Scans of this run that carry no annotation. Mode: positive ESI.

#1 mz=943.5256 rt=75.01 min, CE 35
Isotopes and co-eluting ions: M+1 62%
    772.7687/100
    863.2792/45
    542.1826/15
    679.7939/13

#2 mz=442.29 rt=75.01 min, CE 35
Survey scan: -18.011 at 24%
    352.1942/100
    397.2736/69
    407.3780/53
    189.1989/31
    413.4922/28
    419.1302/24
    424.2711/13

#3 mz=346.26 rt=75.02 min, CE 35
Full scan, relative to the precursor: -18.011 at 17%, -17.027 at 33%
    328.0903/100
    322.8869/34
    329.1466/29
    293.2724/26
    270.0269/23
    253.1942/20
    275.3062/16
    311.1508/15
    315.3190/14
    241.1340/14
    262.3258/10
    133.0981/8
    251.2171/7
    256.9503/6
    154.9072/6
    267.8927/6
    233.1541/5
    254.1781/5

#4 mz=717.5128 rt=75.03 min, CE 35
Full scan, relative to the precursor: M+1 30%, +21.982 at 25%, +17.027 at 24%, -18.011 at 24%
    681.0901/100
    699.4665/99
    700.3828/77
    600.2260/68
    688.5851/52
    308.8621/51
    313.3129/46
    618.9938/46
    447.1141/45
    418.4276/40
    672.7902/39
    424.0189/36
    513.1336/35
    436.4180/32
    673.6236/32
    292.8831/29
    371.8801/28
    634.1263/27

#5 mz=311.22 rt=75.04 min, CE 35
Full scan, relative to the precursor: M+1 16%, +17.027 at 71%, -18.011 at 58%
    293.2265/100
    197.1373/5
    275.1885/4
    288.7778/4
    182.9629/4
    194.7995/4
    174.9581/3

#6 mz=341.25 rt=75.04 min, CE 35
    323.2355/100
    278.2222/9
    299.1080/6
    216.9996/6
    197.2288/4
    277.2141/4
    246.1541/3
    301.0626/3

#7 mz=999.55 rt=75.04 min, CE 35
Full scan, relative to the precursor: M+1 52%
    522.9786/100
    410.2755/50
    660.4743/29
    955.0701/29

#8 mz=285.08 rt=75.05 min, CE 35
    267.1237/100
    229.1871/76
    167.0544/50
    257.1054/50
    270.1249/34
    145.0427/20
    225.1191/16
    239.1141/16
    162.9071/14
    230.2487/12
    266.3283/10
    158.9048/7
    179.0732/7
    122.9539/6
    249.2097/6
    201.2341/5
    187.1745/5
    147.0841/5

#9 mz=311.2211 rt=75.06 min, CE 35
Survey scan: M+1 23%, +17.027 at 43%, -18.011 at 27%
    293.1993/100
    275.2187/21
    195.1017/7
    253.1626/6
    210.9806/6
    197.1858/4
    265.0806/4

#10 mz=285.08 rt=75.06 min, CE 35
    267.1153/100
    166.9716/56
    229.1825/54
    257.1640/53
    270.2577/19
    144.9812/14
    210.9524/13
    239.0782/13
    225.0783/11
    242.1491/11
    230.1115/10
    187.2053/9
    268.2101/8
    271.1831/8
    258.1994/8
    243.2230/7
    96.9688/7
    255.9639/5

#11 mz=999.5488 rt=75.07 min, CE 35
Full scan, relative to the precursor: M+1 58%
    981.8970/100
    827.7024/93
    829.9797/62
    974.8654/57
    673.7063/40
    849.3273/33
    585.8069/32
    663.5559/29
    963.0674/25
    963.7739/15
    926.9359/9

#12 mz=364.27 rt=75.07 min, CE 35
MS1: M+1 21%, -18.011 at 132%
    346.3152/100
    347.4132/44
    325.1404/38
    328.3343/30
    305.0791/22
    277.0128/21
    203.0593/12
    201.1213/10
    120.8411/10
    262.0182/10
    302.9763/10
    236.9197/9
    165.1154/9
    155.1119/8
    159.1725/8
    295.3445/8
    299.0259/8
    153.1070/8

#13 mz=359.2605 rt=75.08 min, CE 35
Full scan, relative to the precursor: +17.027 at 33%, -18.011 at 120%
    341.2497/100
    271.3370/23
    350.0640/21
    294.1586/17
    172.9786/13
    296.2969/12
    132.9237/11
    274.0739/8
    347.3023/3

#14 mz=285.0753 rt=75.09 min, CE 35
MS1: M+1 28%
    229.1146/100
    267.0648/63
    270.2196/50
    268.1752/37
    225.1841/36
    257.2013/33
    243.0931/17
    123.1557/17
    211.1148/16
    258.0540/15
    271.1373/14
    241.2224/13
    172.0826/12
    167.0588/12
    164.0569/9
    252.9178/9
    183.0476/6
    162.8227/6

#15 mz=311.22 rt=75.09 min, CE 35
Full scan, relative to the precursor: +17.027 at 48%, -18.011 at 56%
    293.2719/100
    275.2788/19
    252.9365/6
    170.9423/6
    265.3097/4
    263.0704/3
    257.2148/3

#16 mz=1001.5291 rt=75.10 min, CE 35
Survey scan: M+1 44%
    965.3826/100
    625.6141/98
    983.7375/85
    659.0574/47
    742.3586/20

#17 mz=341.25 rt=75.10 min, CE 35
    323.3160/100
    247.2394/7
    305.1869/6
    211.2127/5
    169.2036/3

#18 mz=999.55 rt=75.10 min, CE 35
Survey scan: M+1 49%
    671.0962/100
    948.9056/78
    504.1104/68
    912.9762/63
    762.1731/53
    981.8656/53
    953.4531/50
    496.5826/48
    941.7098/32

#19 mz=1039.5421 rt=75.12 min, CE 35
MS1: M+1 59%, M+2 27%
    729.3736/100
    1017.2256/68
    485.1592/67
    853.5758/46
    985.8741/42
    701.1273/38
    364.3187/8

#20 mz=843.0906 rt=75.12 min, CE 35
    789.1871/100
    543.3522/63
    745.4322/62
    823.2695/44
    627.1829/20

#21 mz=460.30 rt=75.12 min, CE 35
    400.4040/100
    399.3648/24
    382.4584/21
    401.3623/14
    381.4290/6
    442.4876/4
    451.8677/3

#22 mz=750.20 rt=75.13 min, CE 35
    664.2715/100
    731.0473/53
    689.6917/46
    323.1386/38
    561.2811/8

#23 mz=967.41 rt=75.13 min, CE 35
    875.3602/100
    835.4374/34
    415.4033/25
    479.5765/23
    949.4363/20
    432.6619/12
    477.0588/8

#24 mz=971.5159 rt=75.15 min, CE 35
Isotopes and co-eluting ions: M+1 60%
    912.6038/100
    905.9484/97
    492.3353/54

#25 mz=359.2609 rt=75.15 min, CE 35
    341.4009/100
    173.0373/10
    295.9049/10
    293.1105/8
    209.1015/8
    331.2766/7
    332.2285/6
    157.0957/5
    253.1398/4
    270.1191/3

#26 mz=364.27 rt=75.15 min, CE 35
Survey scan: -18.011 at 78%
    346.3099/100
    263.0434/34
    347.2171/33
    328.7191/27
    319.9580/20
    127.0173/15
    135.0911/14
    297.0450/9
    130.8835/8
    304.2296/5
    237.1847/5
    328.0171/4
    309.2609/4

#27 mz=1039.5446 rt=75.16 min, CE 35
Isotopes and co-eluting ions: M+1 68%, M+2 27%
    748.9522/100
    645.1562/51
    1022.4098/35
    525.9870/34

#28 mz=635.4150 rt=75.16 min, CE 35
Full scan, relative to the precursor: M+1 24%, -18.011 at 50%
    617.4978/100
    618.2853/84
    499.4174/79
    598.6284/49
    492.4901/32
    620.7004/22
    385.2707/10
    533.4866/10
    295.0848/7
    626.7274/6
    549.8079/6

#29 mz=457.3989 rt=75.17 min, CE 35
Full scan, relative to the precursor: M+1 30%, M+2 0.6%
    398.4920/100
    380.3728/26
    158.0567/3

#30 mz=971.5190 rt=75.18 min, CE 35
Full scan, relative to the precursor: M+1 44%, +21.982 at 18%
    911.3604/100
    953.1289/98
    883.1835/74
    952.3166/64
    323.1208/63
    809.0721/36

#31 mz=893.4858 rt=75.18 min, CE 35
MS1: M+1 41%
    365.3326/100
    679.3153/87
    413.4327/78
    293.7099/48

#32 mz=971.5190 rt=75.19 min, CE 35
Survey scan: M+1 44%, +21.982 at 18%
    720.2762/100
    926.5513/70
    615.5944/51
    769.1170/40
    888.2739/29

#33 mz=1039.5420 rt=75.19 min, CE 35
    892.2310/100
    1026.7068/69
    539.9508/66
    445.2216/65
    479.2542/14

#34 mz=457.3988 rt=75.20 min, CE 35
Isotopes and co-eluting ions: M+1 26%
    398.4054/100
    380.3215/31
    158.0413/5

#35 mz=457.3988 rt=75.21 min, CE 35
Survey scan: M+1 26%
    398.3897/100
    399.4644/32
    380.3585/26
    381.3669/7
    158.0560/5

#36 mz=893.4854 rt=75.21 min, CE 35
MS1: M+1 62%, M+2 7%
    714.2851/100
    856.4221/65
    855.7790/50
    875.4137/37
    794.6693/33
    506.2114/29
    580.9625/28
    842.9996/23
    874.6933/19
    632.8707/14
    282.8398/13
    377.0317/13
    762.6045/13
    700.5114/9
    725.3691/7
    703.3325/7

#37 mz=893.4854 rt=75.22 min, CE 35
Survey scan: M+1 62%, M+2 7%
    851.8638/100
    815.8021/72
    876.2050/34
    418.4863/14
    607.5371/9
    795.8864/9

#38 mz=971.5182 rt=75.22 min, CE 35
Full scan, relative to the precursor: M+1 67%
    686.6552/100
    934.8613/29
    952.3839/25
    423.8408/16
    817.0215/14

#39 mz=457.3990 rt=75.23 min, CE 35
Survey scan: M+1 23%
    398.3944/100
    380.3494/16
    158.1420/5
    413.9458/4

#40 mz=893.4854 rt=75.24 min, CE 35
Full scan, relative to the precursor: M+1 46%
    875.3408/100
    681.8237/66
    356.3812/54
    610.3674/53
    858.3188/45
    735.9513/36
    463.7110/30
    447.1724/29
    662.6445/28
    857.4292/27
    716.2299/26
    781.6758/21
    782.4293/13
    564.8926/11

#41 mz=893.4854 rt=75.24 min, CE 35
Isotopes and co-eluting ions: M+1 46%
    876.3013/100
    651.9831/93
    617.9855/70
    705.9118/57
    706.5392/40
    550.5719/38
    690.2797/33
    313.1729/29
    639.5626/12
    485.2709/10

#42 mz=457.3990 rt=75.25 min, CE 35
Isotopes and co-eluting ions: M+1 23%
    398.4048/100
    399.3866/49
    380.2848/26
    157.9470/5

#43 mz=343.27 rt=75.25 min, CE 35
    325.2268/100
    307.2722/4

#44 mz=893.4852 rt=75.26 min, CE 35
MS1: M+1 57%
    876.7604/100
    573.3620/62
    658.1255/51
    877.5328/35

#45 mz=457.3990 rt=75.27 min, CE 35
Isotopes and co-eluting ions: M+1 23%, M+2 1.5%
    398.3488/100
    399.4575/36
    380.3444/26
    381.3595/7
    157.9394/4

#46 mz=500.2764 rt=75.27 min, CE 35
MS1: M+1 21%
    482.2126/100
    359.3678/42
    439.4265/8
    376.9225/4

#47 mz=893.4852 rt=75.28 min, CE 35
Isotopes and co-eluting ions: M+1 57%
    633.1942/100
    809.5742/60
    650.9991/44
    877.5211/42
    641.8395/32
    695.0772/31
    833.6472/22
    729.2173/20
    518.4509/17
    646.6425/14

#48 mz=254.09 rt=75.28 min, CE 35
    151.0182/100
    236.1697/98
    235.2291/88
    152.1355/81
    252.2153/68
    183.8755/58
    217.0704/41
    210.1363/28
    99.9837/25
    104.0961/23
    208.0406/17
    236.9653/15
    172.1361/12
    139.9128/11
    212.0611/8

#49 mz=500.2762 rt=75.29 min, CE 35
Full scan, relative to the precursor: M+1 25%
    482.2393/100
    359.3527/42
    285.2455/6
    439.2980/4
    267.1980/3

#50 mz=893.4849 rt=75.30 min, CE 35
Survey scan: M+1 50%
    739.8600/100
    781.8387/79
    859.6163/70
    499.3999/69
    877.4846/38
    821.6536/34
    851.8069/34
    854.2066/29
    718.1692/28
    311.0854/25
    831.1216/24
    319.7036/23
    512.0232/20
    741.9742/17
    289.9312/16
    878.8599/15
    791.9102/12

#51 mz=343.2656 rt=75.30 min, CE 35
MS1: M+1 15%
    325.3253/100

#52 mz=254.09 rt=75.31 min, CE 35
    151.9984/100
    151.0296/80
    235.1857/69
    218.2465/53
    236.2562/42
    226.1478/39
    245.2197/31
    153.1400/25
    217.2247/20
    144.8712/20
    237.0342/18
    198.1403/17
    239.2941/10
    169.1218/10
    183.0987/7
    137.1031/6
    194.1733/5
    213.2166/5

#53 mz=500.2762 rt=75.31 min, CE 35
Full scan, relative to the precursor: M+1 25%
    483.3267/100
    360.2209/39
    482.4682/31
    359.2538/22
    439.5195/3

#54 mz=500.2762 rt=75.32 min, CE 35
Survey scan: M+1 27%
    482.3344/100
    359.3493/39
    439.0892/6
    285.2388/4

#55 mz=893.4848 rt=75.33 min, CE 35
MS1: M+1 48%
    877.5555/100
    339.1621/42
    730.2157/32
    876.7302/31
    864.8574/30
    672.3652/11

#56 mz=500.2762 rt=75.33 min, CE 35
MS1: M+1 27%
    483.3370/100
    482.2683/60
    359.2691/35
    360.3618/35
    440.3541/5
    457.5520/5
    268.1879/3

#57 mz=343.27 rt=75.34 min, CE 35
    325.3755/100
    307.3412/5

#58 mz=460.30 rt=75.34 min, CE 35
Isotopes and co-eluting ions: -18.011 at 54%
    400.3982/100
    401.0847/70
    399.4625/38
    382.3592/14
    442.2798/13
    369.4454/12
    381.2214/10
    411.0095/10
    443.3663/9
    353.3961/8
    383.2039/7
    355.3867/7
    293.3369/6
    424.8720/5
    279.0002/4
    256.1309/4

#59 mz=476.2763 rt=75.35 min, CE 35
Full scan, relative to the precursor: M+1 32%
    458.1973/100
    335.3318/62
    415.2195/7

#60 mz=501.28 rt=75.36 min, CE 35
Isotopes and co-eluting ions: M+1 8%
    483.2065/100
    482.2772/37
    360.3202/34
    359.1504/20
    286.3482/7
    267.2109/5
    439.8904/5
    202.0280/3

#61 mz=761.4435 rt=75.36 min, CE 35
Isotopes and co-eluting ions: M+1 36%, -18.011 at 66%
    743.4706/100
    693.6663/99
    633.0536/31
    369.3095/28
    547.2971/27
    725.1363/24
    722.8128/23
    717.2267/21
    671.3970/20
    294.7841/16
    704.1591/16
    444.9628/13
    698.4614/13
    496.3446/11
    621.5239/9
    599.6954/7
    227.1664/5
    742.3211/5

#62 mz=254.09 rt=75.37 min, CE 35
    151.0763/100
    235.2720/41
    236.0499/40
    239.0671/38
    152.0780/31
    238.2021/22
    197.2449/17
    133.9124/12
    183.9413/9
    225.8836/7
    165.1754/7
    192.2226/6
    208.1959/6
    152.9802/5
    188.2368/4
    137.9759/4
    205.9502/4
    218.1981/4

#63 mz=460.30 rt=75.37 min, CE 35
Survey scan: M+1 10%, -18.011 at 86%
    441.8984/100
    400.4214/65
    451.1190/55
    381.2865/31
    399.7804/28
    411.2769/26
    382.0453/23
    443.0623/21
    414.9109/12
    346.9125/12
    282.3543/10
    137.1031/10
    323.0224/6
    432.4560/5

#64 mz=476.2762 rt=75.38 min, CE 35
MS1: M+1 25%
    458.2257/100
    335.3749/53
    415.1467/7

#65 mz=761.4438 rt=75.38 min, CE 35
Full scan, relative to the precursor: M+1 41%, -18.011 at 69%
    743.2555/100
    670.1773/82
    648.4381/58
    513.5644/51
    483.3459/23
    451.4739/22
    627.1640/21
    382.4136/20
    689.4664/18

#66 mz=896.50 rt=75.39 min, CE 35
    777.5443/100
    368.4542/60

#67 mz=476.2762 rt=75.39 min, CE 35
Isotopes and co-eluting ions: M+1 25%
    459.2211/100
    336.3542/48
    458.2466/32
    335.4143/24
    416.3217/6
    415.3327/4

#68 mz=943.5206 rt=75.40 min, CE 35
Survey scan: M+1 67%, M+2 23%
    930.4649/100
    905.6780/74
    425.3431/42
    910.8919/40
    882.7617/37
    674.1664/35
    925.4747/29
    861.5728/18
    924.5505/17
    568.0070/16
    513.2947/16
    875.6093/12
    404.0418/12
    741.0911/9
    483.2753/7

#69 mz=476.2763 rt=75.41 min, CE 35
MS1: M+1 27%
    458.2009/100
    335.3056/53
    415.2029/9

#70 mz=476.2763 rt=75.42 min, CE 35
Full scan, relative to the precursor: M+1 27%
    459.2644/100
    336.4045/23
    335.3378/5

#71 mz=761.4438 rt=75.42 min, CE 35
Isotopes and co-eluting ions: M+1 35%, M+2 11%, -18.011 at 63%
    732.2767/100
    687.3148/38
    463.4258/26
    581.2440/21
    663.5463/20
    593.5125/13
    725.3799/12
    744.3932/9
    299.2574/7
    525.8581/7
    359.6807/6
    699.2510/6
    662.4315/5
    705.6931/4
    496.9223/4
    680.7172/4

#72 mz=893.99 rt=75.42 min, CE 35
    725.1194/100
    423.3771/49
    581.5092/43
    743.2568/35
    875.0222/23
    566.8755/21
    567.5345/18
    441.3262/13
    760.7800/13
    405.3564/12
    876.4360/10
    585.3004/9
    857.2094/8
    376.9383/8
    733.4807/7
    779.1076/6
    717.3293/6
    561.5165/6

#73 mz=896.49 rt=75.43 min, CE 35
    376.3342/100
    518.2997/48
    836.2015/29

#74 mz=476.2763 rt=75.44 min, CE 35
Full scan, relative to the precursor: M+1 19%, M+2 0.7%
    459.3127/100
    336.3000/64
    458.4202/26
    335.2310/18
    416.1261/10
    405.1386/3
    262.2790/3

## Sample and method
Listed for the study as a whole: food metagenome, blank sample
Instrument: LTQ-FT (Thermo Fisher Scientific)
This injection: food: Pork hum; organism: food metagenome
Study: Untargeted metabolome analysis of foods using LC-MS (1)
